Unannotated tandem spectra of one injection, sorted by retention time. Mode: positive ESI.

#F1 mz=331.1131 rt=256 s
143.107 7
149.020 17
149.059 24
177.081 5
190.114 5
194.129 7
227.161 4
243.102 4
255.142 5
259.158 5
267.211 5
293.208 8
329.188 8
331.109 100

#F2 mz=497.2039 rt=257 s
155.108 1
259.016 2
259.092 100
260.041 2
260.095 14
261.008 2
261.108 68
262.108 7
317.138 1
337.106 1
356.179 2
377.154 3
437.143 2
437.177 4

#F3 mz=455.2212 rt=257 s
190.116 4
211.081 9
217.072 4
245.130 5
259.094 6
267.008 5
268.112 4
269.119 5
314.074 5
348.134 4
452.268 4
453.171 5
453.257 5
455.218 100

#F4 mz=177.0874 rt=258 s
105.035 5
177.087 100

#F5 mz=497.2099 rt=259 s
135.081 3
157.073 3
166.024 3
175.121 4
257.110 3
259.096 20
260.100 9
261.061 12
261.108 100
262.109 15
302.981 3
337.053 3
377.134 4
495.202 5

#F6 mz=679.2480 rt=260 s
253.135 3
281.179 4
336.181 3
337.013 4
337.100 61
338.105 14
365.136 100
366.073 6
366.102 7
366.136 20
367.152 10
441.234 4
471.137 3
471.197 8

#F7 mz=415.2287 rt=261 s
105.070 27
175.111 41
191.071 19
213.069 22
227.094 24
227.130 32
233.060 21
247.081 21
261.111 87
262.112 32
271.110 20
275.205 22
395.201 22
415.231 100

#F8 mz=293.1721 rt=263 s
80.945 52
135.077 52
151.077 55
159.121 74
179.126 48
194.152 44
217.164 47
224.134 45
233.188 50
235.117 61
251.086 52
257.147 63
277.229 74
291.114 100

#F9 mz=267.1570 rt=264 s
133.103 70
136.118 59
147.114 60
159.103 97
173.047 79
173.135 86
197.009 52
209.115 97
231.171 89
248.171 81
249.145 57
261.141 51
265.207 78
265.251 100

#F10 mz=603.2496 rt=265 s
107.088 4
180.095 5
233.079 4
261.111 29
262.110 11
267.053 5
287.102 5
320.046 4
337.108 4
365.073 7
365.137 100
365.181 4
366.134 32
367.138 5

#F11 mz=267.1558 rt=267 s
131.061 12
167.046 10
168.145 7
171.088 9
217.061 6
224.153 8
245.080 10
247.254 8
249.136 9
250.106 11
251.195 23
265.158 8
265.260 8
267.152 100

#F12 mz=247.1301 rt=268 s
124.074 6
124.089 8
143.054 7
145.088 5
178.999 5
191.108 4
195.050 3
198.984 4
207.060 5
211.132 5
215.060 6
229.154 5
235.115 6
247.130 100

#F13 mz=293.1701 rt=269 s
94.072 33
105.039 34
119.084 34
121.087 35
123.038 63
159.077 37
165.097 58
183.038 32
183.103 100
184.108 46
221.137 45
236.130 48
259.182 31
277.173 36

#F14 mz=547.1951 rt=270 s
233.079 13
261.101 6
275.121 5
293.177 5
307.148 4
332.118 4
335.169 4
337.003 5
337.039 4
337.100 100
338.099 22
339.108 6
449.254 4
545.280 4

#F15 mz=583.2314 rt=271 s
161.102 6
201.128 8
261.152 7
267.108 8
337.106 8
403.169 6
463.145 6
463.186 15
463.214 10
523.152 7
523.203 15
524.200 7
580.361 14
583.230 100

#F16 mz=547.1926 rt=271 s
164.117 5
207.143 4
233.046 4
233.081 26
275.106 14
307.187 4
309.175 8
335.186 6
337.026 9
337.100 100
338.105 36
367.202 4
389.079 4
511.185 4

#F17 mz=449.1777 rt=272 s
151.010 7
183.090 5
233.074 9
262.114 6
291.139 7
293.180 7
303.159 5
313.064 6
333.096 8
396.693 5
429.223 7
447.202 11
447.271 11
449.177 100

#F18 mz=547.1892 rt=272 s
185.076 4
193.071 3
205.889 4
233.078 19
234.079 4
307.076 4
325.072 4
335.182 3
337.102 100
338.099 16
365.135 4
379.184 3
396.191 3
545.280 10

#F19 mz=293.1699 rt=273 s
93.055 30
93.069 35
123.044 100
124.095 25
157.099 25
183.094 100
211.072 46
233.146 29
235.135 55
253.130 60
275.199 28
277.119 25
277.175 28
277.207 50

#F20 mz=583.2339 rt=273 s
201.128 9
283.126 10
337.112 9
343.149 13
403.173 10
404.183 11
443.236 6
463.153 8
463.203 13
523.202 24
524.208 8
581.322 9
581.376 7
583.238 100

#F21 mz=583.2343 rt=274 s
239.168 7
267.153 11
317.232 6
337.107 8
373.018 7
403.166 8
463.188 7
464.202 8
523.144 8
523.181 8
523.206 9
523.234 6
581.303 7
583.236 100

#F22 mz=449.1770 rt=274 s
93.074 70
177.053 61
226.114 79
241.137 76
245.141 100
265.098 72
327.147 72
335.203 68
357.157 65
367.156 63
412.237 68
429.240 70
431.145 65
447.248 63

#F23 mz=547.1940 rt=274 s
143.090 3
144.111 2
233.041 3
233.076 12
261.113 4
309.200 3
336.999 3
337.105 100
337.761 2
338.107 17
339.122 2
342.259 3
415.185 2
545.346 2

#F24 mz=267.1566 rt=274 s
83.042 9
97.102 11
121.106 9
122.997 8
169.130 12
218.033 12
231.180 9
233.121 10
249.200 8
251.133 9
251.157 11
251.198 13
251.236 8
267.155 100

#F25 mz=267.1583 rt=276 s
93.073 11
107.086 11
136.075 12
137.130 10
152.054 7
157.967 10
167.139 13
178.999 11
184.070 14
195.124 10
198.080 12
249.107 7
251.201 14
267.162 100

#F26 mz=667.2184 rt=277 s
99.045 1
167.077 1
337.104 40
337.166 2
337.241 2
338.109 8
339.111 3
353.098 100
353.222 1
354.099 15
355.058 2
355.099 3
355.270 1
499.238 2

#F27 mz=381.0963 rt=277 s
107.077 23
121.064 25
160.990 38
171.062 32
179.132 19
195.170 24
209.125 28
233.084 29
293.180 28
319.226 35
361.174 20
363.187 24
379.243 33
381.094 100

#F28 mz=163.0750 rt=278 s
105.035 44
163.075 100

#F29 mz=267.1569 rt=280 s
109.102 6
112.121 9
135.085 8
153.085 11
173.146 11
177.123 9
205.167 8
226.049 6
227.061 9
233.169 7
249.156 6
250.869 7
265.148 7
267.155 100

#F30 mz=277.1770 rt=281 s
111.105 5
125.058 4
159.114 3
165.079 4
177.155 6
183.110 6
187.047 4
235.159 3
239.083 3
241.137 3
241.195 4
259.204 3
263.082 4
277.178 100

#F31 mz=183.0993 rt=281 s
111.076 10
131.955 10
143.093 10
159.946 8
160.968 11
164.107 8
165.091 25
167.066 3
167.109 8
179.100 10
179.135 8
183.099 100

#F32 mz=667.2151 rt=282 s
335.216 10
337.047 7
337.102 100
337.205 3
338.055 4
338.107 24
339.085 3
339.110 3
353.099 91
354.108 18
429.183 4
549.232 4
609.208 3
609.255 7

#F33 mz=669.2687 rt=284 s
169.103 15
227.139 9
315.097 4
337.100 10
353.099 9
369.179 5
489.226 6
549.178 5
549.235 11
550.243 6
609.258 26
609.303 5
610.256 11
669.274 100

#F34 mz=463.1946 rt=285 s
233.105 6
261.108 8
262.134 6
267.168 6
281.061 6
293.135 5
307.148 6
313.160 6
348.120 7
369.306 7
443.311 6
461.133 6
461.298 14
463.192 100

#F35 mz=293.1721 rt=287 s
101.058 30
123.043 25
139.032 26
149.099 24
165.089 61
175.146 28
183.101 100
206.112 28
219.032 23
233.083 27
235.126 34
243.091 26
277.158 30
291.189 25

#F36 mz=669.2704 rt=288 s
167.093 11
169.100 12
227.132 8
337.109 26
338.094 9
348.182 8
353.094 10
359.144 13
429.186 12
549.224 16
609.236 22
610.251 17
667.278 9
669.265 100

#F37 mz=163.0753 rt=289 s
91.053 10
105.028 20
163.072 100

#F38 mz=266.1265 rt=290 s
135.031 30
145.083 43
146.080 32
153.994 35
173.084 67
183.032 41
208.987 38
219.048 61
237.064 88
238.087 32
247.043 31
247.140 100
248.165 43
261.119 39

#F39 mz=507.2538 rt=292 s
109.030 5
219.059 7
261.055 9
261.111 100
262.090 12
262.117 18
263.110 8
267.159 9
269.094 6
269.125 11
270.150 7
486.331 6
505.237 6
505.296 9

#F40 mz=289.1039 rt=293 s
79.048 14
95.041 21
179.146 13
183.935 17
191.075 4
205.041 16
251.146 5
253.219 19
285.060 8
285.201 8
287.146 13
289.103 100

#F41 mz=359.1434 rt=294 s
143.098 8
163.069 65
164.049 11
164.079 8
192.141 10
193.058 13
239.087 12
245.215 7
254.254 7
267.078 7
313.182 9
321.236 9
357.211 8
359.141 100

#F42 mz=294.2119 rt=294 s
103.050 20
104.064 21
121.055 27
126.098 20
163.107 20
169.116 20
178.079 20
178.997 42
183.095 39
193.164 25
200.168 26
217.208 30
275.201 100
276.205 21

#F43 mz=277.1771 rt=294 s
91.042 7
113.096 6
121.101 5
125.059 5
129.064 6
161.110 5
169.136 7
170.103 5
233.231 6
249.218 6
261.179 5
261.205 5
275.086 7
277.174 100

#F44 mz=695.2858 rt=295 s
253.150 27
304.995 10
337.104 17
351.210 25
352.218 11
355.126 11
365.123 21
374.175 10
383.154 10
575.225 13
575.254 11
635.259 41
693.358 18
695.276 100

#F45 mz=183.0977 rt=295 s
123.082 7
127.053 19
139.104 10
156.137 13
165.007 8
165.088 9
165.107 12
165.131 10
167.120 13
183.099 100

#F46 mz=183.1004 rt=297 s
165.056 8
183.100 100

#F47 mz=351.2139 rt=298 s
105.028 13
149.064 12
163.073 10
209.063 10
210.172 11
215.068 9
262.243 14
291.194 12
293.221 19
317.166 9
317.216 18
325.996 12
331.153 9
351.212 100

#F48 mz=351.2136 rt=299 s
83.081 17
91.044 16
125.124 16
159.048 21
171.113 26
219.103 17
235.108 17
279.193 19
333.306 36
339.228 17
343.726 17
349.137 25
349.231 24
351.212 100

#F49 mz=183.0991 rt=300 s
125.916 31
127.004 100
156.087 38
165.046 19

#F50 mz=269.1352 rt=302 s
93.068 8
95.035 6
132.072 9
219.068 8
233.185 4
235.200 11
245.097 3
250.180 3
251.168 11
251.196 8
267.048 3
267.123 10
267.173 6
269.134 100

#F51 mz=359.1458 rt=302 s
147.025 22
147.044 59
148.049 28
149.059 23
163.050 25
163.074 83
164.074 29
164.096 18
175.148 17
191.067 18
211.098 18
243.214 19
294.075 17
359.145 100

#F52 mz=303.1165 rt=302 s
91.054 14
105.037 15
109.103 14
149.063 8
169.030 11
201.097 11
209.147 12
226.965 8
229.082 11
241.036 12
249.194 10
275.094 14
301.130 8
303.118 100

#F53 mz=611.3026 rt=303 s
177.041 9
197.071 10
209.072 10
239.023 9
289.117 9
355.169 10
365.125 36
366.117 12
381.124 13
423.201 18
437.221 13
609.257 21
609.352 10
611.295 100

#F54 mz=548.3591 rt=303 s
125.096 6
172.995 5
233.075 20
234.035 5
245.133 6
309.189 4
337.105 100
338.107 27
373.200 4
387.223 11
511.325 17
529.315 7
530.334 9
545.326 6

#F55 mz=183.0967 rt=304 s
106.033 10
129.070 18
137.961 9
141.957 13
159.968 9
183.097 100

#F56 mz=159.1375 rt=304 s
89.061 39
89.102 10
91.057 33
97.971 61
103.073 80
117.070 51
141.088 100

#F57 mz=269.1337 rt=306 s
95.080 7
192.172 5
215.025 6
228.073 8
230.219 4
233.190 6
241.049 3
243.048 5
250.198 4
251.181 14
267.019 6
267.096 6
267.162 6
269.138 100

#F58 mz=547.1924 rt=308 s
173.095 4
233.075 8
243.119 4
257.084 4
267.157 4
337.105 100
338.108 25
339.122 7
473.316 4
509.278 4
513.292 4
545.204 4
545.355 7
547.196 4

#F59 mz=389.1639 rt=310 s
91.057 33
136.919 42
149.136 38
205.074 59
259.033 34
273.169 35
277.015 31
305.121 33
307.115 31
341.134 100
355.269 31
359.147 63
371.305 40
375.149 31

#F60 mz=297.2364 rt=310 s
107.042 32
111.127 27
135.122 50
161.070 30
217.184 34
232.223 26
257.251 75
261.182 27
277.216 32
278.226 34
279.167 44
279.200 30
279.240 100
297.234 32

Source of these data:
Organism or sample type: Homo sapiens
Acquired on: maXis
Study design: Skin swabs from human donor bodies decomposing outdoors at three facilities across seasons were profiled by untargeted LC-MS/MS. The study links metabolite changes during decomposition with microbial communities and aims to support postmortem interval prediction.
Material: skin swab
Clinical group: deceased
Extract: 80% methanol
Treatment: decomposition of donor body outdoors
Method: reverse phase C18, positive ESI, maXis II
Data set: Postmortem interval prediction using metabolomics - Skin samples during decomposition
